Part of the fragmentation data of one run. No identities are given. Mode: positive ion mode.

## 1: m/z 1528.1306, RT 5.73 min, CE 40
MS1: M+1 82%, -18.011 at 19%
#1 (184.073 : 100)
#2 (786.601 : 36)
#3 (125.000 : 20)

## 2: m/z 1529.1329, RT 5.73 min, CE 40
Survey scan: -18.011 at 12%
#1 (184.074 : 100)
#2 (125.000 : 20)
#3 (787.605 : 18)
#4 (786.602 : 18)
#5 (185.077 : 6)

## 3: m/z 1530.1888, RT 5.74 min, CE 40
#1 (184.074 : 100)
#2 (125.000 : 22)
#3 (745.594 : 8)
#4 (744.591 : 8)
#5 (185.077 : 8)
#6 (787.605 : 6)
#7 (786.602 : 5)

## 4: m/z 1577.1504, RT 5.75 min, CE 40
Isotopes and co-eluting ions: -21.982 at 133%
#1 (184.074 : 100)
#2 (786.602 : 22)
#3 (125.000 : 21)
#4 (787.605 : 10)
#5 (185.077 : 7)
#6 (788.609 : 6)

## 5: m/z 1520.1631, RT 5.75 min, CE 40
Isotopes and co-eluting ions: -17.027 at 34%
#1 (184.074 : 100)
#2 (125.000 : 22)
#3 (761.590 : 16)
#4 (760.586 : 14)
#5 (185.077 : 8)

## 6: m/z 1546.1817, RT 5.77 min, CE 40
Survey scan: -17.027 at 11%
#1 (184.074 : 100)
#2 (125.000 : 23)
#3 (787.605 : 9)
#4 (760.586 : 9)
#5 (761.589 : 9)
#6 (786.602 : 8)
#7 (185.077 : 6)

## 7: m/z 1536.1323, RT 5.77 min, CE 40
#1 (184.074 : 100)
#2 (786.602 : 26)
#3 (125.000 : 21)

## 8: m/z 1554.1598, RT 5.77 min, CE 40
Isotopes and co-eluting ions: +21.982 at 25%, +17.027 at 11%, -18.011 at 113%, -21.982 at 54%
#1 (184.074 : 100)
#2 (786.602 : 25)
#3 (125.000 : 21)
#4 (768.591 : 8)

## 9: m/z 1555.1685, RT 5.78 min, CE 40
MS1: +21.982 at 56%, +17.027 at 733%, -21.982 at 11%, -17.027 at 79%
#1 (184.074 : 100)
#2 (125.000 : 20)
#3 (787.605 : 13)
#4 (786.601 : 13)
#5 (1555.190 : 7)
#6 (185.077 : 6)
#7 (769.594 : 5)
#8 (768.591 : 4)

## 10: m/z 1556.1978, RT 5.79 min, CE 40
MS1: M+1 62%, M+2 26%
#1 (184.073 : 100)
#2 (125.000 : 22)
#3 (1556.198 : 10)
#4 (770.605 : 10)
#5 (786.601 : 8)
#6 (787.604 : 6)
#7 (185.077 : 6)

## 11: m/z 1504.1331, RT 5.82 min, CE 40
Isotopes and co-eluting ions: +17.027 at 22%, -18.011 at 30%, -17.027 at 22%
#1 (184.073 : 100)
#2 (786.601 : 36)
#3 (125.000 : 19)

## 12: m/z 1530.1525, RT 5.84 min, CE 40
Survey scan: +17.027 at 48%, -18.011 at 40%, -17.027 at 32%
#1 (184.074 : 100)
#2 (812.617 : 21)
#3 (125.000 : 20)
#4 (786.602 : 6)
#5 (718.575 : 5)

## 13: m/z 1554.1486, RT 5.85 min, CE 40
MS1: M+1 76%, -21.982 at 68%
#1 (184.074 : 100)
#2 (786.602 : 31)
#3 (125.000 : 22)

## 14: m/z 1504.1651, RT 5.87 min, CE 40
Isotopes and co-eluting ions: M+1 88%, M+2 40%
#1 (184.073 : 100)
#2 (786.601 : 24)
#3 (125.000 : 21)
#4 (718.575 : 9)
#5 (1504.170 : 7)

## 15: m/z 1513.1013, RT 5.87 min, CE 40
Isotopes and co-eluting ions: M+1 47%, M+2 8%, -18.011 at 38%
#1 (184.073 : 100)
#2 (627.535 : 54)
#3 (603.535 : 51)
#4 (628.538 : 50)
#5 (604.539 : 44)
#6 (125.000 : 20)
#7 (745.592 : 10)
#8 (744.589 : 10)
#9 (341.305 : 8)
#10 (185.077 : 6)
#11 (109.102 : 6)
#12 (121.101 : 5)
#13 (105.070 : 4)

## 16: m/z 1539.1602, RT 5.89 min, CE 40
#1 (184.074 : 100)
#2 (628.539 : 22)
#3 (125.000 : 21)
#4 (629.542 : 18)
#5 (771.610 : 17)
#6 (770.606 : 17)
#7 (627.536 : 11)
#8 (630.545 : 6)
#9 (185.077 : 6)

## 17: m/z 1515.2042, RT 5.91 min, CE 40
#1 (184.073 : 100)
#2 (125.000 : 21)
#3 (771.610 : 11)
#4 (770.606 : 10)
#5 (185.077 : 8)
#6 (1515.193 : 8)
#7 (745.594 : 6)
#8 (628.539 : 5)
#9 (744.591 : 5)
#10 (604.538 : 5)
#11 (629.542 : 4)

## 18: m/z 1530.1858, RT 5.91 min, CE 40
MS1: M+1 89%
#1 (184.074 : 100)
#2 (125.000 : 21)
#3 (786.602 : 17)
#4 (1530.186 : 10)
#5 (744.591 : 9)

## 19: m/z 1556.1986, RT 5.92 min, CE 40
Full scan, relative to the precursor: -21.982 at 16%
#1 (184.073 : 100)
#2 (125.000 : 20)
#3 (812.617 : 13)
#4 (1556.201 : 8)
#5 (744.590 : 6)
#6 (786.601 : 5)
#7 (770.606 : 4)

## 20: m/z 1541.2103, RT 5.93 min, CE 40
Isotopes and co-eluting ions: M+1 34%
#1 (184.073 : 100)
#2 (125.000 : 23)
#3 (1541.210 : 10)
#4 (797.626 : 10)
#5 (796.622 : 9)
#6 (185.077 : 8)
#7 (771.610 : 5)
#8 (770.606 : 4)

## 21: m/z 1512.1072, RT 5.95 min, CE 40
#1 (184.073 : 100)
#2 (627.535 : 47)
#3 (603.535 : 45)
#4 (744.590 : 36)
#5 (125.000 : 21)
#6 (341.305 : 5)

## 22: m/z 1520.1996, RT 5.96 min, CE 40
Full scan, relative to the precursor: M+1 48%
#1 (184.073 : 100)
#2 (125.000 : 22)
#3 (1520.201 : 11)
#4 (746.606 : 8)
#5 (774.601 : 6)
#6 (720.591 : 5)
#7 (185.077 : 5)

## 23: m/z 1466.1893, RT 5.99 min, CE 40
#1 (184.074 : 100)
#2 (125.000 : 23)
#3 (720.591 : 15)
#4 (746.607 : 15)
#5 (1466.191 : 12)

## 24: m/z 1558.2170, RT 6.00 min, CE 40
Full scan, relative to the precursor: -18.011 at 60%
#1 (184.074 : 100)
#2 (125.000 : 22)
#3 (746.607 : 11)
#4 (747.610 : 10)
#5 (185.077 : 7)
#6 (813.620 : 7)
#7 (812.617 : 6)

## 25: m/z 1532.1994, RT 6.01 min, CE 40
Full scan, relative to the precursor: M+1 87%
#1 (184.073 : 100)
#2 (125.000 : 21)
#3 (746.606 : 16)
#4 (1532.200 : 14)
#5 (786.601 : 9)
#6 (720.591 : 4)

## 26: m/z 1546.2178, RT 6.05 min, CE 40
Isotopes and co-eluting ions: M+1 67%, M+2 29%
#1 (184.074 : 100)
#2 (125.000 : 21)
#3 (746.607 : 11)
#4 (747.610 : 10)
#5 (185.077 : 8)
#6 (801.620 : 6)
#7 (800.617 : 5)

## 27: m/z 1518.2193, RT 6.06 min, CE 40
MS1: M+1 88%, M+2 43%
#1 (184.073 : 100)
#2 (125.000 : 20)
#3 (746.606 : 14)
#4 (772.622 : 13)
#5 (1518.220 : 12)

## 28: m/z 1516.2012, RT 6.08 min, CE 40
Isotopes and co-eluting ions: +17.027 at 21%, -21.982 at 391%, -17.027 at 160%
#1 (184.073 : 100)
#2 (125.000 : 21)
#3 (746.606 : 17)
#4 (772.622 : 8)
#5 (1516.207 : 8)
#6 (770.607 : 6)

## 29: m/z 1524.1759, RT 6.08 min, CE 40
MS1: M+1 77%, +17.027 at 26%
#1 (184.074 : 100)
#2 (772.623 : 23)
#3 (125.000 : 19)
#4 (746.607 : 7)

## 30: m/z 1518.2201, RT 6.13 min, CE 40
#1 (184.073 : 100)
#2 (125.000 : 19)
#3 (772.622 : 16)
#4 (746.607 : 16)
#5 (1518.221 : 14)

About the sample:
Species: Homo sapiens; Rickettsia parkeri
Acquired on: Thermo Q Exactive HF hybrid Orbitrap
Run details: time: 4 days; treatment: Rickettsia parkeri infection; material: A549 cells; strain: A549
Project: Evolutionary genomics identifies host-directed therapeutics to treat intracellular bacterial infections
